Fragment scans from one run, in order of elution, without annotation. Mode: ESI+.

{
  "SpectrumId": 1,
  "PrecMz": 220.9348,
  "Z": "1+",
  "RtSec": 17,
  "peaks": [[84.960,43],[90.977,100],[129.929,6],[165.903,6],[192.911,7],[198.002,10],[198.019,46]]
}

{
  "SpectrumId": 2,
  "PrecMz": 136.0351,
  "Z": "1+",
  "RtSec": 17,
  "peaks": [[62.930,30],[70.942,16],[76.933,45],[84.960,16],[90.948,15],[94.944,16],[99.003,14],[104.963,12],[111.968,11],[113.019,41],[117.960,44],[121.966,75],[122.019,100],[136.035,22]]
}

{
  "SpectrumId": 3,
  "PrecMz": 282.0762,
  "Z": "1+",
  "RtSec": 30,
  "peaks": [[180.888,4],[190.873,3],[197.892,4],[208.883,71],[210.055,6],[210.091,6],[215.901,3],[226.894,69],[236.879,29],[238.087,64],[246.864,5],[254.889,17],[264.873,69],[282.076,100]]
}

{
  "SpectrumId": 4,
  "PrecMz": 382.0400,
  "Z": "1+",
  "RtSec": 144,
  "peaks": [[54.995,4],[198.104,5],[203.012,8],[213.115,11],[214.122,40],[243.302,5],[277.051,97],[295.062,95],[341.013,83],[342.015,8],[359.024,100],[360.029,8]]
}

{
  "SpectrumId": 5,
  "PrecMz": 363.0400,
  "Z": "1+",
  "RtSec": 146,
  "peaks": [[65.952,5],[76.996,5],[208.039,23],[226.050,7],[232.933,7],[251.907,6],[335.049,28],[353.060,100],[363.044,31]]
}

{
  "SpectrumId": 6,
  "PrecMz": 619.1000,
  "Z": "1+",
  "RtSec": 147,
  "peaks": [[67.940,6],[126.869,6],[178.782,8],[214.121,19],[236.067,6],[277.051,62],[295.060,49],[341.014,78],[359.024,100]]
}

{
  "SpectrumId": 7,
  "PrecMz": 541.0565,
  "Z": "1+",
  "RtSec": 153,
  "peaks": [[108.045,24],[156.011,100],[271.033,61],[325.874,6],[329.097,6],[405.230,6],[417.949,7]]
}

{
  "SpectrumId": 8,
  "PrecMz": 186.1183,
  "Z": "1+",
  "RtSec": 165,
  "peaks": [[64.947,5],[66.940,5],[84.960,30],[88.022,10],[116.952,7],[121.966,48],[144.983,7],[162.993,86],[186.119,100]]
}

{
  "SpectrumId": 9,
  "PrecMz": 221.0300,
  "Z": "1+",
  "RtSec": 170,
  "peaks": [[57.022,2],[70.943,3],[84.960,3],[90.977,12],[92.060,2],[96.104,3],[114.129,3],[142.116,3],[144.848,3],[154.029,12],[156.970,12],[198.019,100]]
}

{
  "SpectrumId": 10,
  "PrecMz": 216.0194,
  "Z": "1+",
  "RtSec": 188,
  "peaks": [[55.055,3],[83.086,8],[94.036,3],[111.094,4],[133.927,28],[134.073,19],[148.977,6],[151.938,59],[157.026,14],[162.993,5],[193.004,100],[194.006,4]]
}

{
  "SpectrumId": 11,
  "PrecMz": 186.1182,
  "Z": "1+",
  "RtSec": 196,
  "peaks": [[84.960,55],[88.022,8],[102.971,8],[116.952,8],[117.961,7],[121.966,100],[135.970,5],[136.864,5],[144.982,19],[147.061,6],[162.993,98],[163.115,6],[166.074,7],[186.118,65]]
}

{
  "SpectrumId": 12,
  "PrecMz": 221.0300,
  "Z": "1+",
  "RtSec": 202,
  "peaks": [[83.953,2],[84.960,3],[90.977,15],[138.959,4],[154.029,11],[156.970,21],[198.019,100]]
}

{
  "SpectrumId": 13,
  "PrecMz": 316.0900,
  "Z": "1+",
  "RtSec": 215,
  "peaks": [[130.967,4],[148.977,22],[156.958,3],[208.980,7],[222.995,5],[224.976,3],[275.064,17],[284.142,3],[293.074,100],[294.076,11],[316.090,21]]
}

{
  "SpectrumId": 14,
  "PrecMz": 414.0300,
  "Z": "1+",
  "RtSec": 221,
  "peaks": [[59.050,2],[172.087,14],[204.114,10],[235.000,3],[238.986,3],[246.109,3],[252.019,10],[309.041,30],[327.051,48],[328.050,3],[356.762,2],[373.003,100],[374.004,4],[391.014,46]]
}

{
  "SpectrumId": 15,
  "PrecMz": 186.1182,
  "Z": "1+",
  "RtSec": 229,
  "peaks": [[62.929,5],[74.097,4],[83.086,4],[84.960,25],[88.022,12],[103.956,4],[117.960,4],[121.966,100],[122.964,5],[144.982,19],[162.993,69],[163.116,6],[163.988,7],[186.118,15]]
}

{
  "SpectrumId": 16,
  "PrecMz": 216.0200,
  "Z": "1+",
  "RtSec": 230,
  "peaks": [[69.045,4],[79.905,2],[133.927,21],[148.978,4],[151.938,52],[157.026,5],[162.993,11],[193.004,100],[216.019,4]]
}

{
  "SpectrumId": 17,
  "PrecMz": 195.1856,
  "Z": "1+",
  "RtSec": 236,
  "peaks": [[58.066,1],[71.952,3],[72.937,17],[90.948,4],[112.978,1],[113.964,100],[130.989,1],[131.974,44],[135.044,3],[148.977,1],[149.985,1],[154.990,4],[173.001,1],[195.186,41]]
}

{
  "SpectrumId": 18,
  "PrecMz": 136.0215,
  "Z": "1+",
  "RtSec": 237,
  "peaks": [[54.947,6],[70.942,44],[73.907,3],[76.933,5],[85.052,24],[88.952,14],[91.054,5],[107.024,3],[111.969,36],[113.046,29],[117.960,13],[128.972,3],[129.979,7],[136.022,100]]
}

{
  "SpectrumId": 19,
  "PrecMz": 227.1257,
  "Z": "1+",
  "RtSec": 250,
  "peaks": [[84.960,6],[90.977,36],[136.122,5],[185.115,23],[220.197,6],[223.160,5],[227.125,100]]
}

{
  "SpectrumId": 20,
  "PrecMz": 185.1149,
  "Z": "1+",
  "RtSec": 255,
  "peaks": [[84.960,67],[102.971,13],[114.956,9],[115.964,7],[116.972,5],[120.965,19],[121.966,38],[132.967,7],[143.981,5],[143.997,11],[144.982,9],[162.008,10],[162.993,28],[185.115,100]]
}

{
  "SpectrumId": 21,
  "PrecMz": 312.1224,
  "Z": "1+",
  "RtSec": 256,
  "peaks": [[84.960,40],[102.970,5],[174.900,28],[192.911,46],[202.896,5],[210.921,22],[220.906,19],[230.889,7],[238.916,5],[248.901,100],[266.082,25],[266.911,56],[284.092,24],[312.122,48]]
}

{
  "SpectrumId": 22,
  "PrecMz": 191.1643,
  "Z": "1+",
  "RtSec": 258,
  "peaks": [[100.025,7],[101.100,6],[105.963,86],[123.092,5],[128.020,12],[133.065,10],[149.942,10],[149.953,11],[151.029,95],[167.025,26],[167.977,8],[169.040,100],[179.038,7]]
}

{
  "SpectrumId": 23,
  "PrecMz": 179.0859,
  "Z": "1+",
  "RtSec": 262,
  "peaks": [[56.943,2],[56.965,12],[72.937,12],[90.948,5],[97.991,7],[113.964,17],[116.002,4],[119.049,3],[131.974,7],[134.013,1],[148.978,2],[155.975,4],[156.970,3],[179.086,100]]
}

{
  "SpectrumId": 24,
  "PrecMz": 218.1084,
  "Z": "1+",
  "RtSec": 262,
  "peaks": [[55.911,1],[110.888,1],[123.893,1],[153.937,1],[174.811,1],[195.002,6],[202.078,1],[203.086,28],[204.088,1],[218.109,100]]
}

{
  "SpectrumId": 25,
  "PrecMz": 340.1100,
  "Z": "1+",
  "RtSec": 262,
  "peaks": [[58.066,15],[73.921,3],[109.091,3],[115.059,2],[157.043,3],[276.175,60],[276.901,3],[277.178,3],[277.784,3],[338.097,10],[340.113,100]]
}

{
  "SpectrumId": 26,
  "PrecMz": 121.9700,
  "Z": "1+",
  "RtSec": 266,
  "peaks": [[56.965,21],[62.930,80],[70.013,17],[79.018,78],[80.931,2],[80.940,3],[88.023,35],[100.024,2],[103.956,13],[121.966,100]]
}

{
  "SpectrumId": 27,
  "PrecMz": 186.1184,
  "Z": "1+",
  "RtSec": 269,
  "peaks": [[62.929,14],[83.086,2],[84.960,14],[88.022,4],[103.956,5],[116.952,2],[117.960,2],[121.966,100],[122.964,4],[135.008,3],[144.982,19],[162.993,50],[163.988,8],[186.118,15]]
}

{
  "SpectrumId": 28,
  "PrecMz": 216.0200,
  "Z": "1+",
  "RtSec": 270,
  "peaks": [[80.948,4],[91.999,2],[92.900,4],[133.927,27],[148.977,5],[151.938,43],[162.993,14],[170.963,2],[174.955,4],[193.004,100],[216.019,6]]
}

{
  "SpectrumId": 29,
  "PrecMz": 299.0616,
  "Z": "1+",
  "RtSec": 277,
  "peaks": [[107.986,3],[135.141,3],[174.021,3],[191.821,2],[197.890,4],[253.881,9],[276.897,3],[281.052,9],[283.030,15],[299.062,100]]
}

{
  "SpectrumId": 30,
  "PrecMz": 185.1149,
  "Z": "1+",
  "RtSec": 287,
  "peaks": [[62.929,4],[84.960,44],[102.970,6],[103.956,5],[114.956,5],[115.964,5],[120.965,22],[121.966,55],[143.981,5],[143.997,6],[144.982,12],[162.008,7],[162.993,21],[185.115,100]]
}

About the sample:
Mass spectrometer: Q Exactive
Preparation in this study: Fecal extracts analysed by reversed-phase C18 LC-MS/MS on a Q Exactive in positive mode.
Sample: run type: standard
Title: ONR Primary - Rat - fecal
MassIVE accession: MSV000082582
